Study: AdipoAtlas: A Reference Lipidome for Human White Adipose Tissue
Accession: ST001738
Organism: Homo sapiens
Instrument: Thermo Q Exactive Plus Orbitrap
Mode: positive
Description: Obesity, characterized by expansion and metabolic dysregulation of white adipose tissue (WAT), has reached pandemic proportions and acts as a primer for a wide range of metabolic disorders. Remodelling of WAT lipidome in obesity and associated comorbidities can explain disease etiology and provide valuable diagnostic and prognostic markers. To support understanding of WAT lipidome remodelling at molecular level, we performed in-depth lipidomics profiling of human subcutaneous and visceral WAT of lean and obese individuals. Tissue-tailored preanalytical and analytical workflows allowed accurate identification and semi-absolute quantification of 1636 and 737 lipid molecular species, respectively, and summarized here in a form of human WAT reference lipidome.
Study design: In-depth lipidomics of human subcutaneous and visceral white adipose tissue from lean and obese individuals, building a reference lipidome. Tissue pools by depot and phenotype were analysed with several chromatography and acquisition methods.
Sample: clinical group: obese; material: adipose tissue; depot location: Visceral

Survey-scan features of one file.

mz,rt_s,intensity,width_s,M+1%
100.076,1075,6.1e6,6,-
158.027,1076,1.3e7,3,9
757.621,1076,8.2e6,16,-
810.600,1080,1.0e8,13,51
216.085,1082,8.4e6,4,-
832.581,1084,6.0e6,13,52
158.027,1085,1.3e7,9,8
216.085,1086,8.7e6,2,-
144.982,1088,6.1e6,11,-
768.553,1089,8.9e6,10,48
158.027,1091,1.4e7,9,-
216.085,1091,9.1e6,16,-
786.600,1095,2.7e8,14,49
808.582,1095,2.7e7,15,50
100.076,1095,7.2e6,19,-
158.027,1097,1.2e7,3,-
523.472,1102,1.5e7,10,37
563.464,1102,9.5e6,11,34
158.027,1104,1.4e7,7,-
558.509,1105,1.3e7,11,39
549.487,1105,4.0e7,10,38
584.525,1106,7.1e7,10,38
158.027,1106,1.4e7,9,-
660.556,1107,6.2e6,10,49
589.480,1107,3.4e7,11,38
311.258,1108,7.6e6,8,25
744.589,1113,5.0e7,17,47
812.615,1113,2.2e7,17,52
719.577,1113,1.1e7,16,21
774.600,1115,6.5e6,17,-
158.027,1118,1.3e7,5,-
718.574,1120,2.5e7,17,-
794.605,1120,1.2e7,12,51
702.542,1120,8.4e6,8,49
610.540,1120,1.4e8,9,41
636.556,1120,9.2e7,8,46
575.503,1120,3.4e7,8,40
601.519,1120,1.5e7,7,42
313.273,1120,9.0e6,9,-
337.273,1120,7.2e6,7,-
615.495,1121,5.2e7,13,40
641.511,1121,3.3e7,12,45
753.561,1121,8.3e6,9,26
100.076,1121,8.0e6,54,-
144.982,1121,7.0e6,4,-
752.558,1122,1.8e7,9,-
158.027,1124,1.4e7,7,-
746.606,1126,2.0e7,19,47
772.621,1126,6.8e6,13,48
770.605,1131,1.8e7,19,47
720.590,1131,1.2e7,18,43
216.085,1134,9.6e6,25,-
144.982,1134,7.3e6,24,-
158.027,1134,1.6e7,29,-
833.650,1142,8.2e6,11,-
811.668,1146,3.0e7,13,51
759.637,1149,3.5e7,15,45
781.619,1149,6.7e6,17,47
216.085,1149,9.6e6,7,-
762.600,1153,2.0e7,14,-
788.616,1155,1.2e8,14,49
785.652,1155,2.4e7,13,51
810.597,1155,1.3e7,19,51
763.603,1155,8.9e6,13,24
158.027,1158,1.4e7,3,-
216.085,1160,9.3e6,8,-
144.982,1164,6.9e6,27,-
158.027,1167,1.5e7,13,-
158.027,1174,1.6e7,6,-
216.085,1174,9.7e6,16,-
604.538,1175,1.7e7,9,-
144.982,1176,6.1e6,3,-
641.581,1176,6.6e7,10,37
662.571,1176,6.0e6,10,50
638.571,1177,1.2e8,10,44
577.519,1177,1.2e8,10,40
613.559,1177,8.5e7,11,21
603.534,1177,4.0e7,10,-
643.527,1177,3.2e7,17,42
606.544,1177,2.2e7,9,34
551.503,1177,2.0e7,10,38
595.529,1177,8.5e6,10,-
342.299,1178,6.3e6,10,20
612.556,1179,2.1e8,11,-
586.540,1179,2.1e7,11,40
617.511,1180,6.1e7,15,43
339.289,1180,2.8e7,10,22
313.273,1180,2.5e7,9,20
646.537,1180,1.7e7,13,38
591.496,1180,6.8e6,17,40
158.027,1182,1.5e7,11,-
216.085,1182,9.0e6,4,-
578.587,1185,1.6e7,9,41
100.076,1186,7.8e6,42,-
144.982,1187,7.5e6,87,6
773.652,1187,6.0e6,16,47
216.085,1193,1.0e7,16,-
799.668,1194,7.8e6,18,50
668.595,1196,1.4e7,9,47
646.613,1196,1.1e7,9,47
216.085,1200,9.2e6,4,-
813.684,1206,9.3e7,12,52
835.665,1206,2.4e7,13,54
158.027,1207,1.5e7,7,-
216.085,1207,9.9e6,11,-
158.027,1215,1.5e7,4,-
787.668,1221,6.0e7,16,50
810.653,1221,7.4e6,17,26
216.085,1222,9.8e6,8,-
809.650,1225,1.5e7,17,-
158.027,1228,1.5e7,10,-
100.076,1231,6.5e6,9,-
100.076,1236,6.4e6,3,-
632.634,1237,7.2e6,10,43
100.076,1237,7.1e6,9,-
158.027,1239,1.6e7,5,-
645.542,1242,1.1e7,11,44
640.587,1242,8.0e6,11,43
606.618,1249,1.1e7,9,42
158.027,1251,1.7e7,6,-
214.090,1251,2.3e8,312,-
216.085,1251,1.1e7,62,-
670.610,1256,1.0e7,11,43
648.629,1256,7.0e6,11,44
801.684,1257,1.3e7,16,51
158.027,1262,1.6e7,5,-
644.595,1267,6.0e6,11,41
158.027,1268,1.7e7,7,7
670.610,1271,9.5e6,11,47
648.629,1271,6.7e6,10,43
158.027,1276,1.6e7,5,-
144.982,1276,7.1e6,27,-
158.027,1279,1.5e7,3,-
100.076,1281,6.8e6,22,-
158.027,1285,1.7e7,9,-
815.699,1286,2.9e7,15,-
837.681,1286,9.9e6,12,-
816.703,1288,1.5e7,15,-
158.027,1293,1.6e7,5,-
158.027,1296,1.6e7,3,7
216.085,1296,1.0e7,10,-
158.027,1299,1.6e7,4,-
214.090,1308,2.3e8,69,-
158.027,1308,1.7e7,11,-
216.085,1314,1.1e7,31,-
158.027,1315,1.5e7,2,-
214.090,1327,2.3e8,3,-
158.027,1327,1.6e7,15,-
214.090,1332,2.3e8,5,-
216.085,1332,1.1e7,4,-
158.027,1334,1.6e7,7,-
214.090,1339,2.6e8,24,-
158.027,1339,1.8e7,6,-
216.085,1339,1.1e7,20,-
158.027,1345,1.8e7,3,7
158.027,1356,1.8e7,6,-
158.027,1362,1.7e7,2,-
216.085,1370,1.1e7,27,-
214.090,1370,2.4e8,10,-
158.027,1370,1.8e7,6,-
100.076,1373,7.7e6,34,-
214.090,1375,2.6e8,4,-
158.027,1376,1.8e7,5,-
766.691,1383,1.1e7,8,53
216.085,1384,1.1e7,5,-
158.027,1386,1.9e7,10,-
792.707,1387,1.6e7,11,-
823.678,1387,9.4e6,10,56
818.723,1387,2.4e7,9,58
793.710,1388,8.9e6,11,-
214.090,1391,2.6e8,20,-
158.027,1391,1.9e7,5,-
216.085,1391,1.2e7,22,-
158.027,1393,1.9e7,2,-
849.693,1393,6.4e6,13,58
844.738,1395,1.4e7,14,57
896.769,1399,1.3e7,10,60
871.757,1399,8.7e6,16,31
214.090,1402,2.6e8,14,-
158.027,1402,1.8e7,6,7
870.754,1403,1.4e7,16,-
875.709,1403,6.3e6,17,67
158.027,1405,1.8e7,3,6
158.027,1407,1.7e7,3,7
216.085,1413,1.1e7,2,-
825.693,1414,1.0e7,9,59
922.785,1414,6.2e6,8,61
216.085,1415,1.1e7,3,-
100.076,1417,7.8e6,40,-
846.754,1417,1.0e8,9,57
820.738,1417,8.1e7,9,56
794.722,1417,4.3e7,8,55
851.709,1417,1.1e7,10,52
768.707,1417,6.3e6,8,52
214.090,1420,2.7e8,58,-
158.027,1420,1.9e7,12,7
216.085,1420,1.2e7,8,-
898.785,1423,5.4e7,10,62
872.769,1425,9.8e7,13,60
877.725,1426,1.2e7,13,63
903.740,1426,6.3e6,12,64
158.027,1428,1.8e7,5,6
216.085,1428,1.2e7,19,-
834.754,1430,6.4e6,10,56
158.027,1431,1.8e7,3,-
860.769,1435,8.4e6,10,60
158.027,1438,1.9e7,7,-
925.804,1439,7.8e6,8,-
924.800,1441,1.1e7,9,-
158.027,1441,1.9e7,16,-
141.000,1441,5.9e6,6,-
853.725,1444,8.9e6,11,-
848.769,1447,1.6e8,10,61
216.085,1448,1.1e7,15,-
900.800,1451,1.3e8,10,65
822.754,1451,8.1e7,10,54
905.756,1451,6.6e6,18,59
100.076,1452,6.3e6,3,-
874.785,1452,2.8e8,11,62
796.738,1452,1.0e7,8,-
879.740,1456,1.5e7,15,59
926.816,1456,6.0e6,20,64
158.027,1457,1.6e7,4,-
100.076,1458,6.1e6,6,-
158.027,1462,1.8e7,3,7
888.801,1464,6.0e6,15,62
862.785,1465,1.3e7,10,60
100.076,1465,7.1e6,21,-
158.027,1468,1.8e7,7,6
216.085,1468,1.2e7,33,-
158.027,1471,1.9e7,14,6
214.090,1472,2.7e8,6,-
231.116,1472,9.3e6,539,-
907.772,1475,1.1e7,9,64
902.816,1481,1.3e8,10,63
876.801,1483,2.8e8,11,60
881.756,1483,1.2e7,17,57
100.076,1486,5.9e6,5,-
158.027,1487,1.9e7,6,-
850.785,1489,9.2e7,11,59
824.769,1492,1.1e7,9,57
100.076,1494,6.4e6,8,-
158.027,1494,1.6e7,2,8
214.090,1500,2.6e8,29,-
158.027,1500,1.8e7,7,-
158.027,1509,1.8e7,3,-
216.085,1509,1.3e7,34,-
214.090,1509,2.7e8,8,-
141.000,1510,6.3e6,6,-
214.090,1511,2.6e8,5,-
100.076,1512,7.4e6,20,-
214.090,1516,2.7e8,9,-
158.027,1517,1.8e7,3,7
158.027,1520,1.9e7,5,-
904.832,1523,3.3e7,12,65
909.787,1523,1.0e7,13,63
100.076,1523,7.3e6,9,9
158.027,1531,1.9e7,9,6
141.000,1531,6.1e6,6,-
878.816,1533,1.9e7,12,60
883.772,1533,6.4e6,12,59
214.090,1538,2.7e8,8,-
100.076,1546,6.8e6,12,-
214.090,1550,2.7e8,6,-
100.076,1552,7.5e6,13,-
214.090,1556,2.6e8,5,-
158.027,1558,1.7e7,3,-
214.090,1561,2.8e8,13,-
158.027,1561,2.0e7,3,7
141.000,1561,6.3e6,6,-
215.093,1563,3.0e7,669,-
158.027,1563,1.9e7,3,-
100.076,1565,6.1e6,5,-
158.027,1566,1.9e7,7,7
100.076,1569,6.8e6,4,-
214.090,1572,2.7e8,5,-
100.076,1578,6.7e6,11,-
158.027,1586,1.8e7,8,-
214.090,1590,2.7e8,15,0
141.000,1590,6.1e6,4,-
214.090,1598,2.5e8,4,-
198.185,1599,1.5e7,1747,-
100.076,1599,8.4e6,8,-
158.027,1602,1.9e7,4,-
100.076,1609,6.1e6,4,-
158.027,1610,1.8e7,3,-
158.027,1614,1.7e7,3,7
158.027,1623,1.8e7,5,-
100.076,1626,7.7e6,12,-
100.076,1631,8.0e6,3,9
214.090,1633,2.7e8,38,-
100.076,1634,5.9e6,6,-
158.027,1641,1.8e7,8,-
214.090,1642,2.6e8,7,-
144.982,1648,7.5e6,19,-
100.076,1648,6.3e6,8,-
214.090,1650,2.6e8,22,-
158.027,1650,1.8e7,10,-
144.982,1651,3.4e7,3,-
103.956,1651,5.9e6,3,-
146.980,1651,3.1e7,3,5
125.986,1651,6.1e6,3,-
105.954,1652,6.0e6,2,-
121.966,1652,6.0e6,2,-
144.982,1654,1.7e8,3,0
205.075,1654,6.0e6,9,8
103.956,1655,2.8e7,2,3
100.076,1655,6.6e6,8,-
146.980,1655,1.0e8,4,-
123.965,1655,7.0e6,4,3
144.982,1656,2.9e8,4,-
186.044,1657,1.3e7,10,7
158.027,1657,1.4e7,4,-
103.956,1658,5.2e7,6,2
125.986,1658,1.9e7,6,4
164.013,1659,3.2e7,13,-
167.013,1659,7.5e6,12,-
100.076,1659,6.3e6,6,-
166.011,1659,1.4e7,13,-
121.966,1660,2.6e7,4,-
144.982,1661,4.0e8,5,5
105.954,1661,2.6e7,4,-
123.965,1662,1.2e7,8,3
103.956,1662,5.8e7,5,-
144.982,1663,4.3e8,3,4
147.984,1663,8.7e6,9,-
100.076,1663,6.2e6,5,9
103.956,1664,5.9e7,4,2
121.966,1664,2.8e7,7,3
158.027,1664,9.8e6,4,-
144.982,1665,3.9e8,5,-
146.980,1665,1.8e8,8,5
121.966,1667,2.5e7,11,-
158.027,1667,8.8e6,3,-
144.982,1670,3.1e8,5,-
158.027,1670,7.3e6,3,-
100.076,1671,6.1e6,10,-
105.954,1673,1.4e7,8,-
146.980,1674,1.2e8,8,-
158.027,1674,7.0e6,3,-
158.027,1676,7.2e6,4,-
103.956,1676,3.3e7,8,-
144.982,1678,1.9e8,4,-
103.956,1678,2.2e7,4,-
121.966,1680,1.3e7,4,-
146.980,1680,8.3e7,5,-
158.027,1682,6.2e6,8,-
121.966,1683,9.9e6,7,-
105.954,1685,7.4e6,2,-
100.076,1685,6.5e6,5,-
103.956,1686,1.6e7,5,-
100.076,1687,6.2e6,3,-
158.027,1688,6.3e6,2,-
144.982,1689,1.2e8,7,-
105.954,1690,6.1e6,11,-
158.027,1691,6.7e6,14,-
146.980,1691,4.5e7,5,4
103.956,1692,1.4e7,6,-
121.966,1693,6.8e6,5,-
144.982,1698,7.8e7,6,5
146.980,1700,3.2e7,2,-
103.956,1701,8.9e6,3,-
144.982,1703,6.5e7,6,0
144.982,1704,6.3e7,2,0
144.982,1710,5.4e7,2,-
158.027,1713,6.1e6,14,7
144.982,1713,4.7e7,6,4
103.956,1716,5.9e6,8,-
144.982,1717,4.6e7,5,-
144.982,1719,4.2e7,6,-
144.982,1724,3.9e7,3,0
144.982,1728,3.3e7,5,-
146.980,1730,1.6e7,7,-
158.027,1731,6.7e6,7,-
144.982,1735,3.1e7,11,-
146.980,1737,1.3e7,2,-
158.027,1737,6.5e6,3,-
158.027,1740,6.2e6,11,-
144.982,1744,2.7e7,5,0
144.982,1748,2.5e7,7,-
100.076,1751,6.0e6,3,-
146.980,1754,1.1e7,9,5
144.982,1761,2.1e7,6,-
146.980,1761,9.8e6,11,-
158.027,1764,6.0e6,3,7
158.027,1767,6.4e6,2,-
158.027,1770,6.4e6,6,6
146.980,1771,7.8e6,3,-
146.980,1775,9.0e6,10,-
144.982,1778,1.9e7,7,-
144.982,1781,1.8e7,10,-
146.980,1785,8.3e6,5,5
146.980,1790,7.6e6,5,-
146.980,1794,7.9e6,4,-
144.982,1796,1.7e7,11,-
146.980,1797,7.6e6,4,-
144.982,1801,1.5e7,3,-
144.982,1802,1.5e7,2,-
100.076,1802,6.3e6,6,-
144.982,1804,1.6e7,4,-
